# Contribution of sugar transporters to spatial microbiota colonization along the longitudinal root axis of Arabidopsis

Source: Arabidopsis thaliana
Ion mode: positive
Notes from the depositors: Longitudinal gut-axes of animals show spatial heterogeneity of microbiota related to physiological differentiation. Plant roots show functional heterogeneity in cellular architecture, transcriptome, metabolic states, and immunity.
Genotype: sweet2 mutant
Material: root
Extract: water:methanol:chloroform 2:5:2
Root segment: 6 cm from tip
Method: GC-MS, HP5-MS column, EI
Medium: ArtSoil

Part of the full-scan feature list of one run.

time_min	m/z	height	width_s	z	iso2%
10.05	156.0	1.4e3	2	-	-
10.06	181.0	2.3e3	2	-	-
10.06	337.1	1.4e3	1	-	-
10.06	224.0	1.7e3	1	1	-
10.06	102.0	3.3e3	2	-	-
10.07	154.1	3.3e3	2	-	-
10.07	275.1	2.2e3	2	1	13
10.07	130.0	7.8e3	2	-	-
10.07	129.1	7.8e3	2	-	-
10.08	143.1	5.6e3	2	-	-
10.08	141.0	4.5e3	2	-	-
10.08	159.1	4.1e3	2	-	-
10.08	97.0	2.6e3	2	-	-
10.08	83.1	2.6e3	2	-	-
10.08	125.0	2.1e3	2	-	-
10.09	139.9	1.4e3	2	-	-
10.13	143.0	3.7e3	2	-	-
10.13	141.0	2.0e3	2	-	-
10.13	88.0	1.9e3	1	-	-
10.14	97.0	2.8e3	2	-	-
10.14	159.0	1.9e3	2	-	-
10.14	219.1	1.4e3	2	-	-
10.14	85.0	1.8e3	4	-	-
10.15	229.0	1.9e3	2	1	-
10.16	104.0	1.4e3	2	-	-
10.16	128.0	1.8e3	2	-	-
10.17	114.1	7.6e3	1	-	-
10.17	72.0	4.5e3	2	-	-
10.20	140.0	1.6e3	2	-	-
10.20	373.1	6.7e3	2	1	20
10.21	129.1	2.3e3	2	-	-
10.21	185.1	1.9e3	2	-	-
10.21	116.0	5.3e3	2	-	-
10.21	201.9	1.4e3	2	-	-
10.21	130.0	7.5e3	2	-	-
10.21	117.0	6.5e3	2	-	-
10.21	245.0	2.5e3	2	1	16
10.21	100.0	1.6e3	4	-	-
10.21	70.0	1.5e3	2	-	-
10.21	146.0	1.5e3	4	-	-
10.21	234.0	1.4e3	2	1	-
10.23	102.0	3.0e3	2	-	-
10.23	125.0	1.7e3	2	-	-
10.24	227.1	4.1e3	2	-	-
10.24	218.0	1.4e3	2	1	-
10.27	228.0	3.0e3	2	1	-
10.28	248.1	3.6e3	2	-	-
10.29	174.1	3.6e3	2	-	-
10.29	290.1	1.6e3	1	-	-
10.32	257.0	2.2e3	2	1	21
10.32	185.1	2.1e3	2	1	-
10.32	129.1	2.9e3	2	-	-
10.37	142.1	1.6e3	2	-	-
10.38	185.1	1.7e3	2	-	-
10.38	129.1	3.5e3	2	-	-
10.39	218.1	7.1e3	2	1	13
10.40	228.0	1.4e3	2	-	-
10.40	227.1	2.3e3	2	-	-
10.43	257.1	3.7e3	2	-	-
10.44	142.0	3.2e3	2	-	-
10.46	258.0	2.5e3	2	1	17
10.49	156.0	2.1e3	2	-	-
10.51	185.0	1.6e3	2	-	-
10.51	229.1	8.7e3	2	1	11
10.51	117.0	7.2e3	2	1	-
10.51	129.0	2.9e3	3	-	-
10.51	132.0	3.1e3	2	-	-
10.51	145.0	1.9e3	2	-	-
10.51	83.0	1.8e3	2	-	-
10.51	201.0	1.4e3	2	-	-
10.52	146.0	1.5e3	4	-	-
10.54	142.0	2.5e3	2	-	-
10.55	71.0	2.6e3	3	-	-
10.55	85.1	2.2e3	4	-	-
10.56	103.0	4.1e3	2	-	-
10.56	116.0	1.5e3	2	-	-
10.56	70.0	2.5e3	2	-	-
10.57	283.1	4.8e3	2	1	12
10.57	111.0	2.3e3	2	-	-
10.57	83.1	2.3e3	2	-	-
10.57	115.0	1.8e3	3	-	-
10.57	224.0	7.8e3	2	1	9
10.57	157.0	5.6e3	2	1	-
10.57	184.0	2.7e3	2	-	-
10.57	337.1	2.6e3	2	1	-
10.57	352.1	1.9e3	1	1	-
10.57	82.0	1.6e3	2	-	-
10.57	129.1	8.3e3	2	-	-
10.57	130.0	2.8e3	2	-	-
10.57	195.0	1.5e3	2	-	-
10.59	209.0	2.3e3	2	1	-
10.63	146.0	1.5e3	3	-	-
10.64	350.1	3.0e3	2	-	-
10.65	142.0	3.1e3	2	-	-
10.66	144.0	2.1e3	2	-	-
10.66	160.0	1.3e3	2	-	-
10.68	281.0	2.1e3	5	-	-
10.70	141.0	1.8e3	2	-	-
10.72	255.1	7.6e3	1	1	16
10.72	72.1	1.1e4	1	-	-
10.72	211.0	1.4e3	2	-	-
10.72	110.0	1.3e3	2	-	-
10.72	71.1	1.2e4	1	-	-
10.73	299.0	1.4e3	2	-	-
10.77	139.0	1.8e3	2	-	-
10.77	229.1	1.5e3	1	-	-
10.79	211.0	2.6e3	2	1	-
10.79	179.0	2.5e3	2	1	-
10.82	142.0	4.4e3	2	-	-
10.82	206.0	3.5e3	2	-	-
10.82	337.1	1.8e3	2	-	-
10.82	100.0	2.8e3	2	-	-
10.82	283.1	2.3e3	2	1	-
10.82	352.1	1.5e3	2	1	-
10.83	242.9	1.4e3	2	-	-
10.87	131.0	9.1e3	3	1	-
10.87	97.0	2.0e3	3	-	-
10.87	146.0	1.3e3	2	-	-
10.89	325.0	2.7e3	2	-	-
10.89	384.9	1.5e3	2	-	-
10.89	503.1	1.0e4	2	1	-
10.89	341.0	1.0e4	2	-	-
10.89	221.1	6.3e3	2	-	-
10.89	399.0	6.1e3	2	1	30
10.89	342.0	3.9e3	2	-	-
10.89	382.9	2.1e3	2	-	-
10.89	505.1	4.1e3	2	1	16
10.89	343.0	2.6e3	2	1	11
10.90	98.0	2.4e3	2	-	-
10.90	271.0	7.2e3	2	1	12
10.90	70.0	2.1e3	3	-	-
10.91	119.0	1.4e3	4	-	-
10.91	99.0	1.7e3	3	-	-
10.91	117.0	5.1e3	2	-	-
10.91	71.1	5.0e3	2	-	-
10.91	143.0	2.3e3	2	-	-
10.91	113.0	1.4e3	3	-	-
10.92	265.1	4.7e3	2	1	-
10.92	192.0	2.3e3	2	-	-
10.92	135.0	1.5e3	3	-	-
10.92	149.0	8.7e3	4	1	9
10.92	191.1	8.3e3	2	-	-
10.92	101.0	6.4e3	2	-	-
10.92	217.0	4.1e3	2	-	-
10.92	85.1	4.0e3	2	-	-
10.92	72.1	2.9e3	3	-	-
10.92	306.1	2.2e3	2	-	-
10.92	305.1	1.4e3	2	-	-
10.92	116.0	1.4e3	3	-	-
10.92	189.1	1.1e4	2	-	-
10.92	190.1	1.1e4	2	-	-
10.92	175.0	6.9e3	2	1	24
10.92	335.1	5.6e3	2	1	18
10.92	307.1	4.8e3	2	-	-
10.92	171.0	4.3e3	2	1	22
10.92	263.1	4.0e3	2	1	-
10.92	134.0	2.5e3	4	-	-
10.92	319.0	2.1e3	2	1	14
10.92	308.1	2.0e3	2	-	-
10.92	208.0	2.0e3	4	-	-
10.92	222.0	1.8e3	4	-	-
10.92	155.0	1.3e3	3	-	-
10.93	163.0	3.9e3	2	-	-
10.93	105.0	2.1e3	2	-	-
10.94	84.0	2.6e3	2	-	-
10.96	243.0	1.4e3	2	-	-
10.99	97.1	4.5e3	3	-	-
10.99	99.1	3.6e3	3	-	-
10.99	123.0	2.3e3	2	-	-
10.99	67.0	2.2e3	4	-	-
10.99	109.0	1.9e3	2	-	-
11.00	81.0	1.4e3	4	-	-
11.01	86.0	2.2e3	4	-	-
11.02	87.0	1.9e3	3	-	-
11.02	102.0	1.6e3	2	-	-
11.02	146.0	3.0e3	3	-	-
11.02	200.0	2.1e3	2	-	-
11.02	89.0	1.8e3	3	-	-
11.02	103.0	8.2e3	2	-	-
11.02	161.1	7.4e3	2	1	13
11.02	128.0	3.3e3	2	-	-
11.02	72.0	2.2e3	2	-	-
11.02	83.1	1.9e3	4	-	-
11.02	145.0	1.9e3	2	-	-
11.03	101.0	5.8e3	2	-	-
11.03	100.0	5.1e3	2	-	-
11.03	243.1	4.9e3	1	1	-
11.03	88.0	3.5e3	2	-	-
11.03	105.0	1.8e3	3	-	-
11.03	60.9	1.4e3	4	-	-
11.03	115.0	5.0e3	2	-	-
11.03	129.0	2.5e3	2	-	-
11.03	143.0	1.8e3	2	-	-
11.03	111.0	4.6e3	2	-	-
11.03	141.0	3.1e3	2	-	-
11.03	172.0	2.3e3	2	-	-
11.03	275.0	1.9e3	2	-	-
11.03	159.0	1.8e3	2	-	-
11.03	114.0	1.6e3	2	-	-
11.04	227.1	2.1e3	3	-	-
